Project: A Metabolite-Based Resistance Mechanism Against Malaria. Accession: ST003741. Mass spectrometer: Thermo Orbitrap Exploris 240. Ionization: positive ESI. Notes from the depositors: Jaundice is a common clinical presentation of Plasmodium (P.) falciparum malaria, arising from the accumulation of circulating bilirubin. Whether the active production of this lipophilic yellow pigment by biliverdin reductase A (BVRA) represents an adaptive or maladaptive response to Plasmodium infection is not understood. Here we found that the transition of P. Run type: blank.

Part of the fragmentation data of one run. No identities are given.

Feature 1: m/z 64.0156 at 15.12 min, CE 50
47.7572[1.000]
49.6473[0.945]
49.8828[0.930]
49.7094[0.905]
55.1679[0.886]

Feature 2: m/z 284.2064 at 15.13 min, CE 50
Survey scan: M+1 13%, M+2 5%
248.9465[1.000]
152.0040[0.954]
90.6828[0.941]
69.3635[0.939]
97.4927[0.809]

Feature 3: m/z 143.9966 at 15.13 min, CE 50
72.0807[1.000]
75.6030[0.553]
44.0929[0.487]

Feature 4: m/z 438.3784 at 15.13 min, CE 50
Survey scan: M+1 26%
358.4604[1.000]

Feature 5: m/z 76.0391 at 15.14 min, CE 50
76.0393[1.000]
42.9587[0.345]
54.5138[0.307]

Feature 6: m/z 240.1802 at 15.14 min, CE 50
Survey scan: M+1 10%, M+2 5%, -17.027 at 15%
108.3778[1.000]
72.1693[0.902]

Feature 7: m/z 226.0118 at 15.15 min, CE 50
75.3798[1.000]
117.0638[0.790]
160.7825[0.785]
69.2466[0.771]
106.1503[0.733]
222.6675[0.718]

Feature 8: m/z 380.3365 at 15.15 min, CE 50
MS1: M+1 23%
199.2995[1.000]
159.6232[0.985]
78.7068[0.958]
229.8435[0.940]
64.8924[0.932]
151.6836[0.922]
80.2855[0.917]
228.6396[0.900]

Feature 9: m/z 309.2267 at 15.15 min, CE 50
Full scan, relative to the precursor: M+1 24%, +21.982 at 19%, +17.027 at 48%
59.0492[1.000]
279.2063[0.423]
155.6309[0.402]
139.3347[0.370]

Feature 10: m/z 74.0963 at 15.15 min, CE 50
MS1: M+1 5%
74.0964[1.000]
46.0651[0.111]

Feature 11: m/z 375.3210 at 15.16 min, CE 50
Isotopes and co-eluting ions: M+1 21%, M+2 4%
113.9967[1.000]
253.9285[0.930]
235.1031[0.877]
194.9183[0.822]

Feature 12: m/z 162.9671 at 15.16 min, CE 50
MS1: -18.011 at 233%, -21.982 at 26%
51.7941[1.000]
86.5650[0.993]
68.1225[0.981]
89.1575[0.959]
70.5068[0.943]
42.4535[0.896]
55.7668[0.888]

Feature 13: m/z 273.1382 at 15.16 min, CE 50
161.1948[1.000]
268.6472[0.996]
111.4288[0.974]
88.2722[0.968]
116.6784[0.966]
136.1969[0.953]
95.8096[0.951]
162.1052[0.882]

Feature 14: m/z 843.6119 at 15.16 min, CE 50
110.0711[1.000]
254.9508[0.635]
101.4500[0.629]
88.4198[0.598]

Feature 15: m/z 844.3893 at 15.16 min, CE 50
110.0714[1.000]
219.8963[0.667]
248.4717[0.640]
127.1000[0.613]

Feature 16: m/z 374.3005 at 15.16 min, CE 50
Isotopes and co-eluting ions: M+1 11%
134.4335[1.000]
94.7606[0.892]
200.6324[0.884]
70.7762[0.862]
63.3339[0.830]
85.8438[0.808]
58.1601[0.773]
84.4331[0.690]

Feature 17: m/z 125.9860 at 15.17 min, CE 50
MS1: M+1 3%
50.0128[1.000]
84.2724[0.929]
77.6629[0.916]
95.1290[0.912]

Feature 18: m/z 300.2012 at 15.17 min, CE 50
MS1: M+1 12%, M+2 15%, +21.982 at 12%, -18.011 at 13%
140.8721[1.000]
99.8931[0.978]
98.0072[0.937]
52.0668[0.876]

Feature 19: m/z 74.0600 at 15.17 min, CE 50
46.0650[1.000]
74.0600[0.083]

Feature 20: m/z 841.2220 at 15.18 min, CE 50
848.6743[1.000]
2965.1589[0.805]
1514.2009[0.653]

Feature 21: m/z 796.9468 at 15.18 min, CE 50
400.9659[1.000]
478.9413[0.966]
640.7653[0.935]
726.7031[0.932]
532.4365[0.923]
679.2380[0.923]
437.8980[0.912]
567.6702[0.899]
405.1158[0.875]
633.3650[0.860]
523.5096[0.849]
413.4434[0.832]
761.2301[0.828]
429.7863[0.798]
424.8487[0.791]
516.2819[0.783]

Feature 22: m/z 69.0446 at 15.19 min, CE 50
69.0446[1.000]
41.8464[0.116]

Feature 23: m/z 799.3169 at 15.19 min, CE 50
110.0714[1.000]
129.1017[0.752]
120.0807[0.537]
230.6491[0.491]

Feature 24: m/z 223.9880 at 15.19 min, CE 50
110.7920[1.000]

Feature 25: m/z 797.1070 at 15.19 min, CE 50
110.0715[1.000]
87.1150[0.365]
560.0211[0.359]
630.5175[0.344]
160.8780[0.315]
193.2402[0.305]

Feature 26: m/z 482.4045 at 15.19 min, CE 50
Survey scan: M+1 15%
56.7656[1.000]
53.1649[0.891]
78.6296[0.832]
56.9964[0.794]
70.6702[0.756]
161.0106[0.745]
211.8701[0.727]

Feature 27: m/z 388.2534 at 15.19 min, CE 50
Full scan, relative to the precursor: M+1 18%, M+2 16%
134.8551[1.000]
190.4931[0.999]
88.6014[0.937]
129.3799[0.930]
70.2215[0.901]
53.5418[0.892]
190.5632[0.877]
258.3458[0.875]

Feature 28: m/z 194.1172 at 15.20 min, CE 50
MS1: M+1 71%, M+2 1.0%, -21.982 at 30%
135.0439[1.000]
194.1172[0.779]
58.0652[0.304]
107.0494[0.248]
124.0467[0.070]

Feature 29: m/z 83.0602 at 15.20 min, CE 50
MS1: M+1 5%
42.0338[1.000]
83.0604[0.333]

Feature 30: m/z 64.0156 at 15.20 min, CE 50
47.7805[1.000]
